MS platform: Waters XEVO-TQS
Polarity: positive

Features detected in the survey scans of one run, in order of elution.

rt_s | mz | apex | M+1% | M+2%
386 | 166.474 | 5.2e7 | - | -
386 | 138.617 | 4.9e7 | - | -
386 | 208.099 | 4.5e7 | - | -
386 | 207.971 | 4.5e7 | - | -
386 | 208.163 | 4.1e7 | - | -
386 | 207.779 | 3.9e7 | - | -
386 | 207.715 | 3.8e7 | - | -
386 | 138.553 | 3.6e7 | - | -
386 | 207.587 | 3.0e7 | - | -
386 | 126.321 | 2.3e7 | - | -
386 | 280.331 | 1.5e7 | - | -
388 | 146.494 | 9.0e7 | - | -
388 | 145.469 | 8.6e7 | - | -
388 | 167.435 | 6.4e7 | - | -
388 | 146.430 | 5.6e7 | - | -
388 | 144.381 | 4.6e7 | - | -
388 | 207.843 | 4.4e7 | - | -
388 | 208.035 | 4.4e7 | - | -
388 | 145.533 | 3.7e7 | - | -
388 | 146.366 | 2.9e7 | - | -
388 | 138.489 | 2.8e7 | - | -
388 | 144.316 | 2.7e7 | - | -
388 | 146.302 | 2.4e7 | - | -
388 | 146.238 | 2.4e7 | - | -
388 | 145.661 | 2.3e7 | - | -
388 | 146.174 | 2.3e7 | - | -
388 | 145.853 | 2.2e7 | - | -
388 | 145.789 | 2.1e7 | - | -
388 | 146.046 | 2.1e7 | - | -
388 | 145.918 | 2.1e7 | - | -
388 | 144.252 | 2.0e7 | - | -
388 | 145.982 | 1.9e7 | - | -
388 | 145.597 | 1.9e7 | - | -
388 | 97.630 | 1.4e7 | - | -
391 | 125.809 | 3.1e7 | - | -
393 | 488.425 | 1.1e8 | - | -
393 | 488.489 | 1.0e8 | - | -
393 | 488.553 | 1.0e8 | - | -
393 | 487.785 | 1.0e8 | - | -
393 | 488.617 | 9.3e7 | - | -
393 | 488.746 | 9.1e7 | - | -
393 | 488.682 | 8.8e7 | - | -
393 | 487.721 | 8.2e7 | - | -
393 | 488.810 | 7.6e7 | - | -
393 | 488.874 | 6.7e7 | - | -
393 | 488.938 | 5.3e7 | - | -
393 | 487.657 | 4.9e7 | - | -
395 | 214.247 | 5.0e7 | - | -
395 | 214.311 | 4.9e7 | - | -
395 | 214.183 | 4.7e7 | - | -
395 | 214.439 | 4.3e7 | - | -
395 | 214.503 | 4.1e7 | - | -
395 | 214.119 | 4.0e7 | - | -
395 | 214.375 | 3.9e7 | - | -
395 | 214.054 | 3.8e7 | - | -
397 | 147.967 | 8.8e7 | - | -
397 | 297.235 | 8.6e7 | - | -
397 | 297.427 | 6.9e7 | - | -
397 | 147.519 | 3.8e7 | - | -
397 | 180.051 | 3.2e7 | - | -
397 | 180.115 | 3.0e7 | - | -
397 | 179.730 | 2.9e7 | - | -
397 | 180.179 | 2.9e7 | - | -
397 | 179.986 | 2.8e7 | - | -
397 | 180.243 | 2.8e7 | - | -
397 | 179.922 | 2.7e7 | - | -
397 | 179.794 | 2.6e7 | - | -
397 | 179.666 | 2.4e7 | - | -
397 | 179.858 | 2.4e7 | - | -
397 | 180.307 | 2.4e7 | - | -
397 | 180.371 | 2.3e7 | - | -
397 | 179.602 | 1.5e7 | - | -
399 | 655.911 | 1.0e8 | - | -
399 | 656.359 | 9.9e7 | - | -
399 | 296.979 | 9.4e7 | - | -
399 | 297.107 | 9.4e7 | - | -
399 | 297.043 | 9.4e7 | - | -
399 | 296.851 | 8.9e7 | - | -
399 | 656.295 | 8.9e7 | - | -
399 | 655.975 | 8.9e7 | - | -
399 | 296.915 | 8.8e7 | - | -
399 | 657.832 | 8.8e7 | - | -
399 | 297.171 | 8.7e7 | - | -
399 | 654.375 | 8.4e7 | - | -
399 | 296.787 | 8.2e7 | - | -
399 | 296.723 | 7.8e7 | - | -
399 | 656.231 | 7.8e7 | - | -
399 | 658.728 | 7.7e7 | - | -
399 | 656.039 | 7.7e7 | - | -
399 | 658.536 | 7.6e7 | - | -
399 | 658.664 | 7.6e7 | - | -
399 | 656.103 | 7.6e7 | - | -
399 | 658.792 | 7.5e7 | - | -
399 | 297.299 | 7.5e7 | - | -
399 | 297.363 | 7.3e7 | - | -
399 | 656.167 | 7.2e7 | - | -
399 | 296.659 | 7.1e7 | - | -
399 | 657.960 | 6.6e7 | - | -
399 | 658.472 | 6.5e7 | - | -
399 | 658.984 | 5.9e7 | - | -
399 | 658.088 | 5.5e7 | - | -
399 | 296.595 | 5.5e7 | - | -
399 | 658.408 | 5.5e7 | - | -
399 | 658.344 | 5.4e7 | - | -
399 | 659.048 | 5.3e7 | - | -
399 | 658.152 | 5.1e7 | - | -
399 | 658.216 | 5.0e7 | - | -
399 | 358.257 | 4.6e7 | - | -
399 | 659.560 | 3.8e7 | - | -
399 | 659.496 | 3.8e7 | - | -
399 | 296.531 | 3.7e7 | - | -
399 | 659.432 | 3.7e7 | - | -
399 | 654.311 | 3.7e7 | - | -
399 | 659.816 | 3.1e7 | - | -
399 | 659.881 | 2.3e7 | - | -
399 | 364.020 | 2.1e7 | - | -
399 | 660.009 | 2.0e7 | - | -
399 | 358.129 | 1.7e7 | - | -
399 | 660.393 | 1.7e7 | - | -
399 | 280.075 | 1.7e7 | - | -
399 | 660.521 | 1.6e7 | - | -
399 | 364.404 | 1.5e7 | - | -
399 | 660.841 | 1.5e7 | - | -
401 | 657.768 | 1.0e8 | - | -
401 | 658.600 | 7.9e7 | - | -
401 | 657.896 | 7.7e7 | - | -
401 | 658.920 | 6.9e7 | - | -
401 | 363.572 | 5.7e7 | - | -
401 | 658.024 | 5.7e7 | - | -
401 | 659.176 | 5.7e7 | - | -
401 | 658.280 | 5.3e7 | - | -
401 | 659.240 | 4.8e7 | - | -
401 | 659.304 | 4.6e7 | - | -
401 | 659.368 | 4.1e7 | - | -
401 | 659.624 | 4.1e7 | - | -
401 | 659.689 | 3.4e7 | - | -
401 | 363.636 | 3.3e7 | - | -
401 | 363.700 | 2.6e7 | - | -
401 | 363.764 | 2.4e7 | - | -
401 | 363.956 | 2.3e7 | - | -
401 | 364.148 | 2.2e7 | - | -
401 | 363.828 | 2.1e7 | - | -
401 | 659.945 | 2.1e7 | - | -
401 | 364.084 | 2.0e7 | - | -
401 | 363.892 | 1.9e7 | - | -
401 | 364.212 | 1.8e7 | - | -
401 | 660.073 | 1.6e7 | - | -
403 | 358.193 | 2.6e7 | - | -
405 | 99.935 | 1.4e7 | - | -
405 | 789.139 | 1.0e7 | - | -
407 | 502.191 | 5.1e7 | - | -
407 | 502.127 | 5.1e7 | - | -
407 | 502.255 | 4.6e7 | - | -
407 | 501.935 | 4.5e7 | - | -
407 | 501.871 | 4.4e7 | - | -
407 | 502.063 | 4.4e7 | - | -
407 | 501.999 | 4.4e7 | - | -
407 | 502.319 | 4.3e7 | - | -
407 | 502.447 | 3.8e7 | - | -
407 | 502.383 | 3.8e7 | - | -
407 | 280.331 | 1.6e7 | - | -
407 | 182.932 | 1.3e7 | - | -
407 | 182.804 | 1.1e7 | - | -
409 | 99.871 | 1.3e7 | - | -
409 | 100.064 | 1.3e7 | - | -
411 | 251.964 | 3.6e7 | - | -
411 | 252.028 | 3.5e7 | - | -
411 | 252.156 | 3.2e7 | - | -
411 | 252.092 | 3.1e7 | - | -
411 | 252.284 | 2.7e7 | - | -
411 | 364.852 | 2.7e7 | - | -
411 | 252.348 | 2.6e7 | - | -
411 | 252.412 | 2.5e7 | - | -
411 | 365.044 | 2.3e7 | - | -
411 | 364.724 | 2.2e7 | - | -
411 | 253.949 | 2.2e7 | - | -
411 | 251.515 | 2.1e7 | - | -
411 | 365.108 | 2.0e7 | - | -
411 | 253.821 | 2.0e7 | - | -
411 | 254.205 | 2.0e7 | - | -
411 | 365.172 | 2.0e7 | - | -
411 | 364.788 | 1.9e7 | - | -
411 | 253.885 | 1.9e7 | - | -
411 | 254.269 | 1.7e7 | - | -
411 | 252.476 | 1.7e7 | - | -
411 | 253.564 | 1.7e7 | - | -
411 | 253.628 | 1.6e7 | - | -
411 | 364.596 | 1.6e7 | - | -
411 | 100.192 | 1.6e7 | - | -
411 | 183.060 | 1.4e7 | - | -
411 | 254.397 | 1.3e7 | - | -
411 | 251.451 | 1.2e7 | - | -
413 | 251.900 | 3.8e7 | - | -
413 | 251.835 | 3.4e7 | - | -
413 | 251.643 | 3.2e7 | - | -
413 | 251.771 | 3.1e7 | - | -
413 | 251.707 | 3.1e7 | - | -
413 | 252.220 | 3.0e7 | - | -
413 | 251.579 | 2.7e7 | - | -
413 | 365.236 | 2.3e7 | - | -
413 | 254.013 | 2.3e7 | - | -
413 | 254.077 | 2.1e7 | - | -
413 | 253.757 | 2.0e7 | - | -
413 | 364.916 | 2.0e7 | - | -
413 | 254.141 | 2.0e7 | - | -
413 | 364.980 | 2.0e7 | - | -
413 | 253.692 | 1.9e7 | - | -
413 | 364.660 | 1.7e7 | - | -
413 | 100.128 | 1.4e7 | - | -
413 | 469.346 | 1.3e7 | - | -
413 | 182.740 | 1.1e7 | - | -
413 | 182.612 | 1.1e7 | - | -
419 | 542.847 | 1.1e8 | - | -
419 | 499.118 | 1.0e8 | - | -
419 | 477.285 | 1.0e8 | - | -
419 | 499.054 | 1.0e8 | - | -
419 | 477.349 | 1.0e8 | - | -
419 | 477.477 | 9.8e7 | - | -
419 | 477.413 | 9.7e7 | - | -
419 | 498.926 | 9.7e7 | - | -
419 | 477.541 | 9.6e7 | - | -
419 | 499.950 | 9.5e7 | - | -
419 | 477.605 | 9.3e7 | - | -
419 | 477.669 | 9.1e7 | - | -
419 | 477.733 | 8.9e7 | - | -
421 | 803.800 | 1.1e8 | - | -
429 | 265.859 | 5.2e7 | - | -
429 | 252.156 | 3.4e7 | - | -
429 | 251.771 | 3.2e7 | - | -
431 | 265.987 | 5.6e7 | - | -
431 | 266.307 | 3.6e7 | - | -
435 | 634.784 | 1.1e8 | - | -
435 | 634.912 | 1.0e8 | - | -
435 | 144.188 | 5.1e7 | - | -
435 | 148.223 | 4.2e7 | - | -
437 | 502.703 | 9.6e7 | - | -
437 | 147.583 | 5.6e7 | - | -
437 | 147.647 | 5.6e7 | - | -
437 | 147.775 | 5.3e7 | - | -
437 | 147.839 | 5.1e7 | - | -
437 | 147.711 | 5.1e7 | - | -
437 | 267.844 | 5.0e7 | - | -
437 | 658.344 | 4.3e7 | - | -
437 | 658.600 | 4.1e7 | - | -
437 | 658.216 | 4.1e7 | - | -
437 | 658.088 | 4.0e7 | - | -
437 | 658.536 | 3.9e7 | - | -
437 | 658.472 | 3.8e7 | - | -
437 | 268.292 | 3.8e7 | - | -
437 | 658.280 | 3.7e7 | - | -
437 | 658.408 | 3.6e7 | - | -
437 | 658.728 | 3.6e7 | - | -
437 | 657.960 | 3.5e7 | - | -
437 | 268.228 | 3.4e7 | - | -
437 | 658.856 | 3.4e7 | - | -
437 | 658.920 | 3.0e7 | - | -
437 | 144.060 | 2.7e7 | - | -
439 | 145.661 | 1.0e8 | - | -
439 | 148.031 | 5.5e7 | - | -
439 | 267.908 | 5.4e7 | - | -
439 | 147.967 | 5.1e7 | - | -
439 | 265.731 | 5.1e7 | - | -
439 | 148.159 | 5.0e7 | - | -
439 | 268.036 | 5.0e7 | - | -
439 | 265.923 | 4.9e7 | - | -
439 | 267.716 | 4.9e7 | - | -
439 | 267.780 | 4.8e7 | - | -
439 | 267.972 | 4.5e7 | - | -
439 | 266.115 | 4.5e7 | - | -
439 | 267.588 | 4.4e7 | - | -
439 | 267.652 | 4.4e7 | - | -
439 | 614.361 | 4.2e7 | - | -
439 | 570.441 | 4.1e7 | - | -
439 | 266.179 | 4.0e7 | - | -
439 | 267.524 | 3.9e7 | - | -
439 | 268.164 | 3.8e7 | - | -
439 | 251.964 | 3.8e7 | - | -
439 | 658.024 | 3.6e7 | - | -
439 | 267.460 | 3.6e7 | - | -
439 | 251.835 | 3.5e7 | - | -
439 | 251.707 | 3.2e7 | - | -
439 | 171.918 | 2.9e7 | - | -
439 | 279.626 | 2.8e7 | - | -
441 | 144.252 | 7.5e7 | - | -
441 | 147.903 | 5.2e7 | - | -
441 | 266.051 | 4.9e7 | - | -
441 | 570.057 | 4.5e7 | - | -
441 | 570.377 | 4.5e7 | - | -
441 | 570.121 | 4.5e7 | - | -
441 | 570.505 | 4.4e7 | - | -
441 | 265.603 | 4.2e7 | - | -
441 | 148.287 | 4.1e7 | - | -
441 | 265.475 | 3.7e7 | - | -
441 | 252.028 | 3.4e7 | - | -
441 | 252.220 | 3.2e7 | - | -
441 | 171.725 | 2.9e7 | - | -
441 | 171.790 | 2.7e7 | - | -
441 | 265.411 | 2.7e7 | - | -
444 | 268.100 | 4.4e7 | - | -
444 | 482.279 | 4.2e7 | - | -
444 | 251.900 | 3.4e7 | - | -
444 | 148.351 | 3.1e7 | - | -
444 | 171.982 | 3.0e7 | - | -
446 | 148.095 | 5.2e7 | - | -
446 | 265.795 | 5.1e7 | - | -
446 | 717.372 | 4.1e7 | - | -
446 | 144.124 | 3.9e7 | - | -
448 | 673.197 | 5.2e7 | - | -
448 | 673.325 | 4.4e7 | - | -
450 | 628.574 | 7.1e7 | - | -
450 | 628.766 | 6.2e7 | - | -
450 | 628.702 | 6.2e7 | - | -
450 | 629.022 | 5.7e7 | - | -
450 | 629.150 | 5.7e7 | - | -
450 | 628.958 | 5.6e7 | - | -
450 | 629.086 | 5.5e7 | - | -
450 | 628.894 | 5.5e7 | - | -
450 | 629.214 | 4.5e7 | - | -
450 | 627.870 | 3.7e7 | - | -
452 | 584.270 | 7.5e7 | - | -
452 | 584.206 | 7.4e7 | - | -
452 | 584.398 | 7.2e7 | - | -
452 | 584.462 | 7.1e7 | - | -
452 | 584.526 | 6.8e7 | - | -
452 | 628.638 | 6.7e7 | - | -
452 | 584.590 | 6.5e7 | - | -
452 | 584.078 | 6.4e7 | - | -
452 | 584.718 | 6.1e7 | - | -
452 | 584.014 | 6.0e7 | - | -
452 | 584.782 | 5.8e7 | - | -
452 | 628.830 | 5.6e7 | - | -
452 | 583.950 | 5.2e7 | - | -
452 | 584.846 | 5.0e7 | - | -
452 | 585.038 | 4.9e7 | - | -
452 | 585.102 | 4.5e7 | - | -
452 | 585.166 | 4.4e7 | - | -
452 | 629.278 | 4.4e7 | - | -
452 | 266.243 | 3.7e7 | - | -
454 | 540.350 | 7.6e7 | - | -
454 | 540.414 | 7.5e7 | - | -
454 | 584.334 | 7.4e7 | - | -
454 | 540.542 | 7.2e7 | - | -
454 | 584.142 | 7.2e7 | - | -
454 | 540.222 | 6.9e7 | - | -
454 | 540.478 | 6.8e7 | - | -
454 | 540.158 | 6.8e7 | - | -
454 | 540.286 | 6.8e7 | - | -
454 | 540.670 | 6.5e7 | - | -
454 | 584.654 | 6.4e7 | - | -
454 | 540.734 | 6.3e7 | - | -
454 | 540.606 | 6.2e7 | - | -
454 | 539.966 | 5.6e7 | - | -
454 | 540.862 | 5.5e7 | - | -
454 | 584.974 | 5.4e7 | - | -
454 | 540.798 | 5.2e7 | - | -
454 | 541.054 | 5.2e7 | - | -
454 | 584.910 | 5.2e7 | - | -
454 | 540.990 | 5.1e7 | - | -
454 | 540.926 | 4.9e7 | - | -
456 | 540.093 | 7.1e7 | - | -
456 | 540.030 | 6.1e7 | - | -
456 | 496.365 | 5.7e7 | - | -
456 | 496.236 | 5.7e7 | - | -
456 | 496.493 | 5.4e7 | - | -
456 | 496.173 | 5.3e7 | - | -
456 | 496.108 | 5.2e7 | - | -
456 | 496.044 | 5.1e7 | - | -
456 | 496.685 | 4.8e7 | - | -
456 | 495.980 | 4.7e7 | - | -
458 | 496.301 | 5.4e7 | - | -
458 | 496.429 | 5.4e7 | - | -
458 | 496.621 | 5.0e7 | - | -
458 | 730.176 | 4.6e7 | - | -
458 | 265.667 | 4.3e7 | - | -
460 | 686.129 | 5.3e7 | - | -
460 | 686.578 | 5.2e7 | - | -
460 | 265.539 | 4.1e7 | - | -
460 | 267.460 | 3.2e7 | - | -
462 | 642.403 | 6.7e7 | - | -
462 | 642.338 | 6.4e7 | - | -
462 | 642.531 | 6.3e7 | - | -
462 | 642.467 | 6.3e7 | - | -
462 | 642.211 | 6.2e7 | - | -
462 | 642.274 | 6.1e7 | - | -
462 | 642.595 | 6.0e7 | - | -
462 | 642.146 | 6.0e7 | - | -
462 | 642.082 | 5.8e7 | - | -
462 | 642.659 | 5.3e7 | - | -
462 | 642.018 | 5.1e7 | - | -
462 | 642.851 | 4.9e7 | - | -
462 | 144.124 | 3.2e7 | - | -
464 | 598.291 | 7.6e7 | - | -
464 | 598.483 | 7.5e7 | - | -
464 | 598.419 | 7.4e7 | - | -
464 | 598.163 | 7.0e7 | - | -
464 | 598.227 | 6.9e7 | - | -
464 | 598.547 | 6.9e7 | - | -
464 | 598.355 | 6.8e7 | - | -
464 | 598.099 | 6.4e7 | - | -
464 | 598.611 | 6.3e7 | - | -
